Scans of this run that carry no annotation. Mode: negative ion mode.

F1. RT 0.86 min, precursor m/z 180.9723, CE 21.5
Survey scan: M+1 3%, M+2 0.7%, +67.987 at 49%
112.9843 100%

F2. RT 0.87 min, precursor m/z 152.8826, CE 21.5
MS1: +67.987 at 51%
92.9266 50% | 94.9236 100%

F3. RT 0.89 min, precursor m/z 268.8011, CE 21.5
92.9265 100% | 94.9236 69% | 99.0074 5% | 111.0073 4% | 129.0180 23% | 150.8855 41% | 152.8826 61% | 173.0080 8% | 191.0186 6% | 208.8444 10% | 210.8418 32% | 233.0664 17%

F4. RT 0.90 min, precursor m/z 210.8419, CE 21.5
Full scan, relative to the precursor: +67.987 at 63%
92.9266 98% | 94.9236 100% | 152.8826 4% | 167.1065 4%

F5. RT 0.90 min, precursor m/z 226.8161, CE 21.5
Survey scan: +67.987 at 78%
72.9916 5% | 92.9266 100% | 94.9236 88% | 99.0074 8% | 139.1118 9% | 158.9764 6% | 173.0081 6% | 183.1017 8%

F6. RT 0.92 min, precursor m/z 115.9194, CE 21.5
99.9244 12% | 115.9194 100%

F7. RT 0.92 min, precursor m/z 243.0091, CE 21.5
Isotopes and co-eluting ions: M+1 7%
85.0281 9% | 92.9266 92% | 94.9236 81% | 99.0071 10% | 110.8975 5% | 129.0180 100% | 142.9974 7% | 173.0080 27% | 191.0189 64% | 199.1333 6% | 205.0348 34% | 210.9819 12% | 225.1131 20% | 243.0090 12%

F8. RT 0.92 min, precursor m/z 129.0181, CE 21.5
57.0331 81% | 61.9868 79% | 67.0176 100% | 85.0280 41% | 129.0183 57%

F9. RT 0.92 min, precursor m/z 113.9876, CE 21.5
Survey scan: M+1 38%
54.0731 6% | 68.9943 100% | 69.9976 73% | 71.0123 21% | 85.9930 10% | 97.9299 42% | 113.9874 22%

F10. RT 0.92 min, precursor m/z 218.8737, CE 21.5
57.0331 8% | 85.0280 9% | 92.9266 100% | 99.0073 27% | 102.9554 8% | 111.0074 12% | 112.9868 4% | 129.0181 40% | 150.8856 5% | 173.0081 10%

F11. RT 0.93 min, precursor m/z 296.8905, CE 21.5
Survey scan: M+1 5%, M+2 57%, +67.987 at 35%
69.9678 5% | 92.9266 100% | 94.9236 44% | 96.9207 8% | 102.9554 49% | 128.9582 5% | 134.0460 14% | 152.8825 5% | 154.8798 4% | 160.9145 9% | 212.8390 7% | 228.9026 6% | 261.1345 8%

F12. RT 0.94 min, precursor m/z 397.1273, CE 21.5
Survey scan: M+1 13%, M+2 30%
92.9266 21% | 94.9237 6% | 102.9554 19% | 155.1067 9% | 197.0212 4% | 199.0969 100% | 228.9031 9% | 397.1294 6%

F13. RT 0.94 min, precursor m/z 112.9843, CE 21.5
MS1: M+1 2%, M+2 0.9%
68.9942 100% | 70.9296 7% | 84.9892 9% | 112.9842 12%

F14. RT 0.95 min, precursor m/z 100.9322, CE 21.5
99.9243 33% | 100.8975 1% | 100.9032 1% | 100.9247 20% | 100.9322 100% | 100.9641 1% | 101.0231 2% | 101.0593 2%

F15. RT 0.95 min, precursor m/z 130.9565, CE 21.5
57.0331 8% | 59.0122 9% | 69.0458 19% | 69.0500 55% | 85.0645 28% | 87.0437 47% | 99.9244 11% | 100.9321 39% | 113.0228 7% | 113.9249 71% | 115.9193 100% | 116.9197 6%

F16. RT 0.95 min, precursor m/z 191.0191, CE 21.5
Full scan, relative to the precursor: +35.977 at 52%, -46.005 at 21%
57.0331 18% | 85.0281 15% | 99.0073 11% | 129.0181 100% | 191.0189 7%

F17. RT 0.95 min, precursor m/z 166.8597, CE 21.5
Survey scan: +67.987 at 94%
70.0436 4% | 92.9266 100% | 98.9545 5% | 123.0438 23% | 123.0802 5% | 149.0236 6% | 152.0105 19%

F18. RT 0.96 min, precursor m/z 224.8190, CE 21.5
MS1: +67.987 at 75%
89.0228 7% | 92.9266 100% | 165.0184 5% | 181.0859 6% | 181.1225 7% | 187.0965 6% | 207.1024 5%

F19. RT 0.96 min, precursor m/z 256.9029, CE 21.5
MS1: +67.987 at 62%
57.0331 4% | 59.0123 4% | 87.0074 10% | 102.9554 28% | 104.9525 100% | 108.9003 10% | 112.9843 21% | 137.0595 9% | 139.0751 6% | 155.0701 12% | 195.1018 14% | 213.1488 9% | 239.0922 18% | 239.1284 5%

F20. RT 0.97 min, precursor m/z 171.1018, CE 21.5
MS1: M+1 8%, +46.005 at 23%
94.9236 3% | 96.9207 1% | 96.9586 8% | 102.9554 26% | 127.0752 11% | 127.1114 3% | 171.1017 100%

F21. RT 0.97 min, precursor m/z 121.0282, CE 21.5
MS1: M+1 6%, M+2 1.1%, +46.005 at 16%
69.2704 1% | 121.0282 100%

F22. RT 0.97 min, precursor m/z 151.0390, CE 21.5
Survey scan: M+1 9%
92.9265 99% | 107.0488 12% | 121.0281 5% | 123.0440 4% | 136.0154 18% | 149.0233 19% | 151.0390 100%

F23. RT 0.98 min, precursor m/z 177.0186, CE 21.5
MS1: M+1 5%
92.9266 7% | 102.9552 1% | 132.8730 1% | 133.0280 2% | 133.0643 1% | 162.0313 18% | 177.0185 100%

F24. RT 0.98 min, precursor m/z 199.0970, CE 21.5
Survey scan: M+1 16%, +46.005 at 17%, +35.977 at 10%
112.9843 6% | 137.0961 5% | 155.1067 100% | 181.0863 4% | 199.0969 77%

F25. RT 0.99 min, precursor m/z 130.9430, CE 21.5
57.0330 4% | 59.0124 25% | 71.0026 8% | 85.0644 67% | 87.0437 47% | 99.9243 8% | 100.9322 36% | 101.0593 7% | 103.0748 5% | 113.0232 5% | 113.0595 7% | 113.9249 29% | 115.9194 100% | 116.9196 5%

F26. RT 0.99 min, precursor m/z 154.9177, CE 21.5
94.9236 17% | 96.9208 8% | 96.9586 100% | 111.0803 5% | 154.9176 8%

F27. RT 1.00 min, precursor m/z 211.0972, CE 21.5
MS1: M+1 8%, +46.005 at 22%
167.1068 100% | 211.0970 47%

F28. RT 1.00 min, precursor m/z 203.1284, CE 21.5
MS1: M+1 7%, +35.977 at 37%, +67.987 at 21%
87.0073 4% | 145.0494 5% | 171.1017 100% | 172.0394 7% | 203.1287 20%

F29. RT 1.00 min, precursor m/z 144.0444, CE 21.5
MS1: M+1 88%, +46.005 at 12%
59.0123 1% | 83.0488 1% | 99.0801 5% | 100.9322 6% | 101.0593 6% | 115.9194 14% | 144.0443 100%

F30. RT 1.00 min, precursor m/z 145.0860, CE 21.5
59.0124 6% | 83.0487 7% | 87.0072 3% | 99.0801 58% | 99.9242 3% | 100.9322 29% | 101.0593 54% | 101.9321 4% | 115.0751 4% | 115.9194 64% | 116.9194 4% | 116.9273 3% | 127.0391 3% | 145.0858 100%

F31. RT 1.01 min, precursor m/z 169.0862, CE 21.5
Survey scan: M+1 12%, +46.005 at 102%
71.0488 5% | 94.9236 5% | 97.0645 6% | 125.0597 5% | 125.0959 100% | 169.0861 52%

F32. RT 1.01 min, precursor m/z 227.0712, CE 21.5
72.9916 9% | 99.0074 5% | 121.0281 8% | 127.0388 4% | 139.1116 17% | 158.9773 7% | 159.1017 5% | 165.0910 6% | 165.1274 5% | 183.1019 21% | 183.1380 20% | 209.0817 5% | 209.1178 9% | 227.0705 100%

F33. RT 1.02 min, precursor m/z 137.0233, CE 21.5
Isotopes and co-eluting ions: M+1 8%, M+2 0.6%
93.0330 1% | 108.0202 1% | 109.0280 1% | 137.0232 100%

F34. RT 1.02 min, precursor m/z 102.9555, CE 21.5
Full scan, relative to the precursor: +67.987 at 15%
57.0331 100% | 59.0122 21% | 59.0486 10% | 70.9234 22% | 70.9276 8% | 73.0278 5% | 74.9604 33% | 100.9243 9% | 102.9554 28%

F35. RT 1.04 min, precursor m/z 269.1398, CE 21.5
72.9916 29% | 99.0072 4% | 129.0179 16% | 129.0542 4% | 173.0081 14% | 185.0811 14% | 191.0190 5% | 207.1385 7% | 225.1492 62% | 233.0665 16% | 242.1195 3% | 251.1288 4% | 251.1649 4% | 269.1374 100%

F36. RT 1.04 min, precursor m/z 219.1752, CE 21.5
57.0331 2% | 59.0122 1% | 69.9944 2% | 71.0122 1% | 73.0281 1% | 85.0280 3% | 99.0073 7% | 111.0075 4% | 112.9865 1% | 129.0180 14% | 173.0085 3% | 173.1175 1% | 175.0756 1% | 219.1750 100%

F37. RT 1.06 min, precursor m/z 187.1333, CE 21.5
125.0959 100% | 129.0544 6% | 143.1066 12% | 169.0860 9% | 169.1222 5% | 187.1329 90%

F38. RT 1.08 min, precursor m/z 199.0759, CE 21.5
93.0331 38% | 101.0593 3% | 110.9413 2% | 137.0960 3% | 154.8945 3% | 155.1067 46% | 155.8922 4% | 199.0758 100%

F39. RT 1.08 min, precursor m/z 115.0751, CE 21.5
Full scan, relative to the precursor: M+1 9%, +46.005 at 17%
68.9942 10% | 71.0487 5% | 97.9299 7% | 99.0438 7% | 99.9243 100% | 115.0751 36%

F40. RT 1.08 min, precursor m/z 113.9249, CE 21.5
68.9943 37% | 69.9976 37% | 97.9299 12% | 113.9249 100%

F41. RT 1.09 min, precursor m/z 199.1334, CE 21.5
93.0331 98% | 101.0593 6% | 137.0956 4% | 154.8943 8% | 155.1067 94% | 155.8921 9% | 199.1333 100%

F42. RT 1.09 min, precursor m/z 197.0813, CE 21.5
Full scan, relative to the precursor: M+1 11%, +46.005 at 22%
94.9251 11% | 101.0594 6% | 112.9842 13% | 125.0959 11% | 150.9152 6% | 153.0911 100% | 153.1271 13% | 154.0946 4% | 197.0824 30%

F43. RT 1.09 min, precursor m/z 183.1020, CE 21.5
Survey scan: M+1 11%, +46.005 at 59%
57.0329 4% | 59.0122 3% | 68.9942 6% | 71.0698 5% | 111.0804 7% | 112.9843 36% | 136.8932 3% | 137.8908 4% | 138.8687 4% | 139.0755 7% | 139.1116 44% | 139.9072 4% | 140.1070 3% | 183.1019 100%

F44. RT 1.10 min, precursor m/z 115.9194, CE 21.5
99.9243 12% | 115.9194 100%

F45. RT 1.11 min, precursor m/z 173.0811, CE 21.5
57.0331 7% | 59.0123 100% | 71.0123 5% | 73.0280 5% | 99.0073 5% | 111.0802 15% | 127.1116 42% | 129.0908 6% | 143.1066 4% | 155.1068 11% | 173.0814 55%

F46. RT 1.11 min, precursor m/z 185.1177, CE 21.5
84.0201 7% | 99.0801 6% | 111.0074 6% | 123.0803 5% | 125.0957 4% | 141.0909 100% | 153.0547 10% | 185.1172 73%

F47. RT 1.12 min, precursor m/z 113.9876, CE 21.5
68.9942 100% | 69.9976 85% | 71.0682 13% | 97.9298 31% | 113.9877 17%

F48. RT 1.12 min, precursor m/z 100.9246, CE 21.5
99.9243 38% | 100.9024 1% | 100.9246 38% | 100.9322 100% | 100.9587 1% | 100.9658 1% | 101.0231 1% | 101.0593 4%

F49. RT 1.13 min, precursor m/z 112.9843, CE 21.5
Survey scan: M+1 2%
68.9942 100% | 112.9842 9%

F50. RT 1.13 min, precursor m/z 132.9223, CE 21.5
100.9322 8% | 115.9194 100% | 116.9197 5% | 132.9222 18%

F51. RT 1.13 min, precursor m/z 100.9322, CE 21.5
99.9244 37% | 100.9026 1% | 100.9246 35% | 100.9322 100% | 100.9585 1% | 100.9655 1% | 101.0227 1% | 101.0594 3%

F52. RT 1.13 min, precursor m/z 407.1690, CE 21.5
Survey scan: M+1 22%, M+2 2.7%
68.9942 8% | 112.9842 100%

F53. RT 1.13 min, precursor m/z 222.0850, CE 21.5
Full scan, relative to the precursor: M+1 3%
69.0331 13% | 71.0487 25% | 72.0520 14% | 121.0286 10% | 122.0315 15% | 134.0362 8% | 135.0394 15% | 150.0995 15% | 162.8922 5% | 166.0623 24% | 178.0950 30% | 190.8879 5% | 195.1385 42% | 222.0853 100%

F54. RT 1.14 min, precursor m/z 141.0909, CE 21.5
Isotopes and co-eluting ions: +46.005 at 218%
53.0683 1% | 97.0647 1% | 99.0800 5% | 102.9315 1% | 141.0909 100%

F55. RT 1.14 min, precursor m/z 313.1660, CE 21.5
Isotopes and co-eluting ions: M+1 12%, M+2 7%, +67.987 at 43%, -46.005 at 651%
59.0123 10% | 75.0073 87% | 101.0594 12% | 116.9272 8% | 129.0541 13% | 163.8401 7% | 223.1702 59% | 251.1645 10% | 255.2332 15% | 267.1036 10% | 267.1599 100% | 269.2088 8% | 295.1547 8% | 295.1861 10%

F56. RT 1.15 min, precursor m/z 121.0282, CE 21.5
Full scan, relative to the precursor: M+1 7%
94.0285 1% | 121.0282 100%

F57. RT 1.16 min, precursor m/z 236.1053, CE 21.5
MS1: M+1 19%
192.1152 2% | 218.0945 1% | 236.1051 100%

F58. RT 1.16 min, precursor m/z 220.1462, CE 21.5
69.0331 2% | 71.0487 3% | 121.0282 2% | 134.0361 2% | 149.0961 1% | 177.0913 2% | 220.1465 100%

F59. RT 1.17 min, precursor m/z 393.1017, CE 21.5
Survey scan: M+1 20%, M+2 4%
99.9242 3% | 100.9244 1% | 115.9193 1% | 116.9271 4% | 156.9226 1% | 171.9460 14% | 172.9543 1% | 320.0725 5% | 336.0309 2% | 375.0897 2% | 393.1013 100%

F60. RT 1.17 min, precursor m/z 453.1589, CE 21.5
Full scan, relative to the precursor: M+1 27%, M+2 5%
100.9322 20% | 112.9842 6% | 115.9194 41% | 158.9745 100%

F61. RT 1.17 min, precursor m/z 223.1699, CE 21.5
166.0625 35% | 195.1384 78% | 223.1670 100%

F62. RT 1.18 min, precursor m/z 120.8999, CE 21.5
120.9000 3% | 120.9213 1% | 120.9842 1% | 121.0282 100%

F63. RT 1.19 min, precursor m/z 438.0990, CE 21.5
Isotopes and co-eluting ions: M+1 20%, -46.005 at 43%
99.9243 26% | 100.9322 26% | 115.9194 49% | 116.9274 21% | 144.9224 88% | 171.9460 9% | 314.0979 5% | 320.0728 5% | 358.0886 22% | 393.1016 100%

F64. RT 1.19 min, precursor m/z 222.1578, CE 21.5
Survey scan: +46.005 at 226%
71.0485 1% | 166.0625 6% | 178.0952 1% | 179.1436 1% | 190.8880 1% | 195.1384 13% | 208.1423 1% | 222.1577 100%

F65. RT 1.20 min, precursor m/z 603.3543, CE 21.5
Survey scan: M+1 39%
71.0720 18% | 71.0759 7% | 71.0791 6% | 99.0071 12% | 152.9270 5% | 158.9738 8% | 209.1536 17% | 221.1530 6% | 236.1052 23% | 265.1479 6% | 293.1768 60% | 309.1713 100%

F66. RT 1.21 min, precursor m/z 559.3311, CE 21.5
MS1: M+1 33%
265.1479 100%

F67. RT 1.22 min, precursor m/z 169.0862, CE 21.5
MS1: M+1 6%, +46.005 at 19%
125.0959 100% | 132.8666 6% | 134.8642 17% | 134.8934 20% | 169.0861 34%

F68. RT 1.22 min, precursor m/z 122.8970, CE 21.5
50.2390 17% | 64.4439 12% | 70.4329 100% | 71.4762 12% | 95.0127 30% | 95.2977 13%

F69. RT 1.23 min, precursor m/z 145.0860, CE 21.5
99.9242 6% | 100.9322 60% | 101.0595 4% | 101.9323 7% | 115.9194 100% | 116.9193 8% | 145.0860 8%

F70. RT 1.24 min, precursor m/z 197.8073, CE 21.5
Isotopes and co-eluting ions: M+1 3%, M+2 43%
153.0909 1% | 153.9955 1% | 160.8411 10% | 162.8381 24% | 197.8074 100%

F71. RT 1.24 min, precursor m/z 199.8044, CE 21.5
93.0332 1% | 99.9242 3% | 155.1064 7% | 155.8921 3% | 156.1103 2% | 162.8382 17% | 164.8352 17% | 199.8044 100%

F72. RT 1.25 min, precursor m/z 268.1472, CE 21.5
59.0124 3% | 69.9403 3% | 141.0910 3% | 142.0944 3% | 211.0927 3% | 223.1343 5% | 223.1694 5% | 224.1735 59% | 268.1486 100%

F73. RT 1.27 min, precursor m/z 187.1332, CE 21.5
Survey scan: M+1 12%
59.0123 5% | 125.0959 27% | 126.0993 1% | 141.1273 16% | 143.1066 2% | 159.8930 1% | 169.0867 1% | 169.1227 1% | 187.1331 100%

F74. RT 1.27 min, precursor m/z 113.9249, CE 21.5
68.9943 27% | 69.9976 24% | 97.9299 11% | 113.9249 100%

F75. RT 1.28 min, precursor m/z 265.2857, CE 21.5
96.9585 100%

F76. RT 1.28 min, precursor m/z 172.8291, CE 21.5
57.0329 5% | 59.0124 16% | 69.9955 10% | 71.0123 5% | 73.0280 2% | 99.0073 5% | 111.0802 31% | 116.9274 2% | 127.1114 10% | 129.0909 3% | 129.8780 9% | 155.0703 2% | 155.1068 2% | 172.8298 100%

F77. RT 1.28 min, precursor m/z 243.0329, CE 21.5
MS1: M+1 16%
71.0681 3% | 71.0730 7% | 71.0764 3% | 71.0796 2% | 99.9244 7% | 115.9193 5% | 116.9272 27% | 199.0425 7% | 199.1701 5% | 199.8506 5% | 202.8746 2% | 225.1491 4% | 225.7964 2% | 243.0327 100%

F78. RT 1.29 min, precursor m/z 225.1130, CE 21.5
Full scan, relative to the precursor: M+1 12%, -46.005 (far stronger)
179.1069 100% | 181.1586 6% | 225.1128 8%

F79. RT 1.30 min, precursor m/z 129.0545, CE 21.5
57.0330 31% | 67.0174 25% | 85.0279 53% | 99.9244 87% | 101.0229 18% | 125.1451 14% | 129.0542 100%

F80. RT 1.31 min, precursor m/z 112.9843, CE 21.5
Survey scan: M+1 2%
68.9943 100% | 112.9843 10%

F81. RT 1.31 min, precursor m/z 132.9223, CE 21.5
100.9322 8% | 115.9194 100% | 116.9197 4% | 132.9221 18%

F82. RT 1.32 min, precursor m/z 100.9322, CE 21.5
99.9243 29% | 100.8975 1% | 100.9247 26% | 100.9322 100% | 100.9644 1%

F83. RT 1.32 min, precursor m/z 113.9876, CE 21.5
68.9943 100% | 69.9976 82% | 97.9299 49% | 113.9876 12%

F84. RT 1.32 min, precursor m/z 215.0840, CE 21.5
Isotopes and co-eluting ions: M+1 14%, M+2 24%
59.0123 100% | 71.0674 82% | 71.0716 30% | 75.0072 72% | 101.0596 57% | 120.9215 42% | 125.8720 75% | 143.1071 24% | 157.1223 45% | 157.8614 32% | 179.1068 71% | 182.8592 44% | 197.1169 25% | 197.8562 65%

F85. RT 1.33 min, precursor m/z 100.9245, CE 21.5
83.9294 2% | 100.9246 100%

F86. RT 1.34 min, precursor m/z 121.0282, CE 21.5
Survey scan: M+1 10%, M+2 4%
94.0284 2% | 107.1206 1% | 121.0282 100%

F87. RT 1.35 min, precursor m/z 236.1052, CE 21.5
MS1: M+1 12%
70.0397 2% | 103.9185 1% | 176.0241 1% | 177.0909 1% | 178.0400 1% | 192.1145 2% | 199.8505 1% | 218.0943 1% | 236.1052 100%

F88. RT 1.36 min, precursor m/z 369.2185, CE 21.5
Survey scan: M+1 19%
65.0889 5% | 68.9943 6% | 70.0721 43% | 112.9842 100% | 126.0959 4% | 130.9454 4% | 166.1467 4% | 258.8811 5% | 295.1804 11%

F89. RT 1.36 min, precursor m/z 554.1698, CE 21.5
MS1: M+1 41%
100.9322 11% | 115.9194 29% | 158.9745 100%

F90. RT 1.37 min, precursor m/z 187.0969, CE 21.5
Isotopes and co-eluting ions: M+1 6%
125.0959 49% | 126.0995 2% | 141.1273 8% | 169.0861 2% | 187.0969 100%

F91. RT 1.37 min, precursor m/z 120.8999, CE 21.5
100.9243 100%

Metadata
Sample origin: Solanum lycopersicum
Acquired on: Thermo Q Exactive Plus Orbitrap
Preparation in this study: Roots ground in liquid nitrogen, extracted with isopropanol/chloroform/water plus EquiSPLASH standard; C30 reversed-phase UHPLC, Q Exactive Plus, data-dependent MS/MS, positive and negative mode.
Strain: Moneymaker
Method: C30 reversed phase, negative mode
Treatment: control (no waterlogging)
Extract: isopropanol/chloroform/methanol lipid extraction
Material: roots
Title: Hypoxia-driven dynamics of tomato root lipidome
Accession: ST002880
